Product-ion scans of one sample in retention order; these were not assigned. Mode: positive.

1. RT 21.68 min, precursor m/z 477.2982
  389.2093 ; intensité 100
  390.2125 ; intensité 26
  391.2170 ; intensité 4

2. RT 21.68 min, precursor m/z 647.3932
  579.4022 ; intensité 7
  647.3925 ; intensité 100

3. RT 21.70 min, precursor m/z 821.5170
  519.2924 ; intensité 5
  543.2938 ; intensité 2
  821.5175 ; intensité 100

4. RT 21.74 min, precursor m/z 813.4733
  745.4860 ; intensité 100
  746.4893 ; intensité 47
  747.4921 ; intensité 11

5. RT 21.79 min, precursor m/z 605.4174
  357.2399 ; intensité 4
  603.4606 ; intensité 3
  605.4182 ; intensité 100

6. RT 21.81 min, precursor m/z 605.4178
  265.9630 ; intensité 3
  305.2114 ; intensité 3
  327.1930 ; intensité 3
  603.4965 ; intensité 4
  605.4177 ; intensité 100

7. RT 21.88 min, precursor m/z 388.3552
  386.2977 ; intensité 4
  388.3557 ; intensité 100

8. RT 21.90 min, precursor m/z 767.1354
  90.9768 ; intensité 8
  226.9513 ; intensité 12
  767.1354 ; intensité 100

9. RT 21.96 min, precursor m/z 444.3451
  69.0697 ; intensité 2
  110.0973 ; intensité 4
  138.0915 ; intensité 10
  168.1390 ; intensité 3
  444.3449 ; intensité 100

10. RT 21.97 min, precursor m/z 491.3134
  124.0876 ; intensité 5
  389.2090 ; intensité 100
  390.2115 ; intensité 23
  489.3912 ; intensité 6
  489.4266 ; intensité 9

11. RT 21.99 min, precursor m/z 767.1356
  226.9512 ; intensité 2
  362.9265 ; intensité 1
  393.3341 ; intensité 4
  394.3389 ; intensité 5
  631.4329 ; intensité 2
  767.1357 ; intensité 100

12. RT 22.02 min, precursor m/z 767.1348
  393.3321 ; intensité 2
  631.4331 ; intensité 8
  632.4371 ; intensité 3
  767.1351 ; intensité 100

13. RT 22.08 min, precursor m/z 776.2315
  73.0467 ; intensité 69
  147.0661 ; intensité 11
  149.0453 ; intensité 11
  207.0326 ; intensité 45
  208.0334 ; intensité 8
  223.0639 ; intensité 34
  225.0430 ; intensité 27
  248.9886 ; intensité 11
  250.9677 ; intensité 11
  265.0200 ; intensité 21
  266.9993 ; intensité 38
  267.9995 ; intensité 8
  281.0513 ; intensité 50
  282.0520 ; intensité 16
  285.0093 ; intensité 16
  297.0828 ; intensité 18
  299.0621 ; intensité 22
  341.0179 ; intensité 23
  355.0703 ; intensité 100
  356.0707 ; intensité 31
  357.0683 ; intensité 18
  359.0281 ; intensité 11
  371.1013 ; intensité 41
  372.1016 ; intensité 12
  373.0989 ; intensité 8
  429.0890 ; intensité 27
  430.0884 ; intensité 10
  445.1197 ; intensité 9

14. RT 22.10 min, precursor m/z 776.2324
  73.0467 ; intensité 78
  147.0656 ; intensité 14
  149.0447 ; intensité 12
  207.0327 ; intensité 45
  208.0323 ; intensité 9
  223.0638 ; intensité 33
  225.0428 ; intensité 22
  248.9885 ; intensité 9
  250.9677 ; intensité 8
  265.0201 ; intensité 23
  266.9994 ; intensité 32
  267.9997 ; intensité 10
  281.0511 ; intensité 56
  282.0522 ; intensité 13
  285.0094 ; intensité 13
  297.0828 ; intensité 18
  299.0617 ; intensité 25
  341.0182 ; intensité 25
  355.0703 ; intensité 100
  356.0707 ; intensité 32
  357.0680 ; intensité 20
  359.0291 ; intensité 11
  371.1010 ; intensité 43
  372.1023 ; intensité 16
  373.0996 ; intensité 8
  429.0885 ; intensité 31
  430.0893 ; intensité 12
  445.1204 ; intensité 8

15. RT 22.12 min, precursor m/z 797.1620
  495.2928 ; intensité 17
  797.1619 ; intensité 100

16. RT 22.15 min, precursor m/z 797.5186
  97.0289 ; intensité 3
  495.2929 ; intensité 4
  496.2959 ; intensité 1
  543.2935 ; intensité 2
  797.5175 ; intensité 100

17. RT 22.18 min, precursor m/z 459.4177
  160.0501 ; intensité 5
  457.3501 ; intensité 8
  457.4006 ; intensité 11
  459.4171 ; intensité 100

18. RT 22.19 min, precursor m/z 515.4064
  193.1200 ; intensité 100
  194.1236 ; intensité 10
  237.1098 ; intensité 31
  515.4068 ; intensité 4

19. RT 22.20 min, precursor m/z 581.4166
  193.1203 ; intensité 6
  237.1105 ; intensité 5
  271.1667 ; intensité 4
  311.2590 ; intensité 4
  581.4170 ; intensité 100

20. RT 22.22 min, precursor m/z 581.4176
  193.1208 ; intensité 4
  237.1090 ; intensité 3
  271.1669 ; intensité 2
  327.1937 ; intensité 4
  581.4171 ; intensité 100

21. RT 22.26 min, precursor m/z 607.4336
  605.4238 ; intensité 10
  607.4323 ; intensité 100

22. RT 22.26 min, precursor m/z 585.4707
  389.2091 ; intensité 5
  585.4707 ; intensité 100

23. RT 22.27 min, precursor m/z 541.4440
  541.4439 ; intensité 100

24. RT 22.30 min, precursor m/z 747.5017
  85.0286 ; intensité 1
  95.0854 ; intensité 1
  97.0288 ; intensité 2
  493.2772 ; intensité 4
  494.2817 ; intensité 1
  495.2915 ; intensité 2
  496.2958 ; intensité 1
  747.5016 ; intensité 100

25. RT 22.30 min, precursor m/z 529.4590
  275.1156 ; intensité 2
  293.1260 ; intensité 11
  311.1366 ; intensité 2
  527.4432 ; intensité 12
  529.4589 ; intensité 100

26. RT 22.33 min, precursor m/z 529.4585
  293.1255 ; intensité 13
  311.1367 ; intensité 2
  527.4420 ; intensité 8
  529.4582 ; intensité 100

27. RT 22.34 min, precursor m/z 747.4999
  493.2758 ; intensité 3
  745.4861 ; intensité 3
  747.4999 ; intensité 100

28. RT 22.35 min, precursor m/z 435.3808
  283.2633 ; intensité 11
  340.3213 ; intensité 11
  341.3233 ; intensité 3
  433.3651 ; intensité 5
  435.3805 ; intensité 100

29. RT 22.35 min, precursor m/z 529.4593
  275.1155 ; intensité 3
  293.1260 ; intensité 31
  311.1371 ; intensité 4
  527.4429 ; intensité 10
  529.4582 ; intensité 100

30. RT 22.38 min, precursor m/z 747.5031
  81.0702 ; intensité 1
  95.0861 ; intensité 1
  97.0288 ; intensité 1
  493.2750 ; intensité 3
  495.2925 ; intensité 2
  519.2906 ; intensité 1
  747.5015 ; intensité 100

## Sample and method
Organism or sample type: Pseudo-nitzschia multistriata
Acquired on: Bruker Daltonics maXis series
Sample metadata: material: cell pellet endo-metabolites; medium: artificial sea water
Dataset: MetaboLights MTBLS1714 - GNPS A metabolomics exploration of the sexual phase in the marine diatom Pseudo-nitzschia multistriata
Keywords: GNPS Metabolomics MetaboLights
Accession: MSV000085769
